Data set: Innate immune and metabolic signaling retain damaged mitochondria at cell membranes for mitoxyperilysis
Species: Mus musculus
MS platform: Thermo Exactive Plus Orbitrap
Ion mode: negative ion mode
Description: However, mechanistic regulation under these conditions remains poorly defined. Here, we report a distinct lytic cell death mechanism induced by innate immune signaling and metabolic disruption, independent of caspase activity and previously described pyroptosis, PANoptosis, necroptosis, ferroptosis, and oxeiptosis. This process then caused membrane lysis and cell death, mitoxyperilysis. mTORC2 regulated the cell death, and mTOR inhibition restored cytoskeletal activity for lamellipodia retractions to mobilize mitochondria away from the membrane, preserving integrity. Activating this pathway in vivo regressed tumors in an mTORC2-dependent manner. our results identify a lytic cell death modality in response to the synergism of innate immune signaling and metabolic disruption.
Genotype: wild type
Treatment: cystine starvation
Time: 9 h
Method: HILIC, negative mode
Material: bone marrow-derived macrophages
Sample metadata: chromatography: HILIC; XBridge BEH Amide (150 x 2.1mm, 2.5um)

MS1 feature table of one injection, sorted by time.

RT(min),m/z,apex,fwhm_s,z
17.93,268.9420,7.8e4,30,-
17.96,710.0614,9.7e5,9,-
17.96,732.0436,7.5e5,11,-
17.96,282.0382,7.5e5,9,-
17.96,311.0148,7.0e5,9,-
17.96,606.0742,6.0e5,9,-
17.96,814.0474,5.4e5,9,-
17.96,414.9997,5.4e5,9,-
17.96,497.0025,4.4e5,11,-
17.96,468.9456,4.3e5,16,-
17.96,650.0398,3.9e5,9,-
17.96,579.0067,3.6e5,11,-
17.96,118.9516,2.5e5,16,-
17.96,386.9431,2.4e5,18,-
17.96,332.9967,2.2e5,11,-
17.96,233.1545,1.9e5,32,-
17.96,539.9571,1.8e5,18,-
17.96,759.9799,1.8e5,16,-
17.96,305.0782,6.6e4,25,-
18.00,842.0672,9.6e5,16,1
18.00,298.1019,8.0e5,9,-
18.00,838.0062,7.4e5,32,1
18.00,756.0022,5.6e5,32,-
18.00,591.9503,4.5e5,16,-
18.00,161.9940,4.4e5,14,-
18.00,491.9847,4.2e5,11,-
18.00,409.9820,4.0e5,11,-
18.00,573.9889,3.3e5,9,-
18.00,327.9790,3.1e5,11,-
18.00,140.9729,3.0e5,21,-
18.00,342.9789,2.9e5,34,-
18.00,422.9195,2.4e5,18,-
18.00,655.9927,2.1e5,9,-
18.00,223.9941,2.0e5,9,-
18.00,866.9850,1.9e5,16,-
18.00,825.0181,1.7e5,11,-
18.00,292.0107,7.1e4,23,-
18.04,340.1854,9.8e5,16,1
18.04,422.1881,4.1e5,16,-
18.04,140.9992,3.9e5,32,-
18.04,247.0933,3.0e5,9,-
18.04,504.1910,3.0e5,11,-
18.04,281.9819,2.3e5,18,-
18.04,504.9220,2.1e5,21,-
18.04,490.0065,1.5e5,11,-
18.04,408.0033,8.4e4,14,-
18.04,572.0093,7.8e4,11,-
18.04,839.0505,6.3e4,9,-
18.08,378.0546,1.1e6,9,-
18.08,542.0602,1.1e6,9,-
18.08,624.0653,9.3e5,9,-
18.08,258.1819,8.6e5,16,1
18.08,706.0697,7.5e5,9,-
18.08,788.0732,5.9e5,9,-
18.08,870.0779,3.6e5,16,-
18.08,185.1118,1.6e5,18,-
18.08,141.0530,6.8e4,18,-
18.12,300.0492,4.0e5,14,-
18.12,757.0044,1.6e5,18,-
18.15,635.1232,1.0e6,9,-
18.15,623.0666,4.3e5,14,-
18.15,295.0524,4.0e5,16,-
18.15,705.0701,3.7e5,14,-
18.15,825.9811,2.0e5,28,-
18.15,141.0414,1.4e5,60,-
18.15,113.0357,1.4e5,21,-
18.15,258.0704,7.1e4,12,-
18.15,880.0098,6.8e4,9,-
18.15,63.1686,5.0e4,16,-
18.19,717.1272,9.9e5,9,-
18.19,838.0473,6.5e5,12,-
18.19,91.6329,6.3e5,72,-
18.19,377.0554,5.6e5,14,-
18.19,459.0583,4.9e5,18,-
18.19,541.0608,4.9e5,16,-
18.19,787.0743,2.3e5,12,-
18.19,133.0142,1.5e5,7,-
18.19,867.5280,1.4e5,16,-
18.19,66.9162,6.4e4,60,-
18.23,284.0862,6.4e5,7,-
18.23,282.1207,5.0e5,9,-
18.23,115.0401,2.4e5,16,-
18.23,131.0826,2.1e5,9,-
18.23,304.1449,1.5e5,11,-
18.23,115.0765,7.9e4,16,-
18.27,141.0347,4.6e5,30,-
18.27,404.0473,2.9e5,21,-
18.27,256.0914,2.5e5,9,-
18.27,508.0317,2.4e5,16,-
18.27,374.0142,2.2e5,58,-
18.27,255.2329,1.8e5,18,-
18.27,243.0274,1.5e5,9,-
18.27,155.0018,1.4e5,16,-
18.27,305.0809,8.4e4,14,-
18.27,174.0885,6.7e4,9,-
18.31,506.8915,5.5e5,9,-
18.31,241.0117,5.2e5,9,-
18.31,293.0366,3.5e5,11,-
18.31,855.0252,3.4e5,11,-
18.31,282.5218,3.3e5,7,-
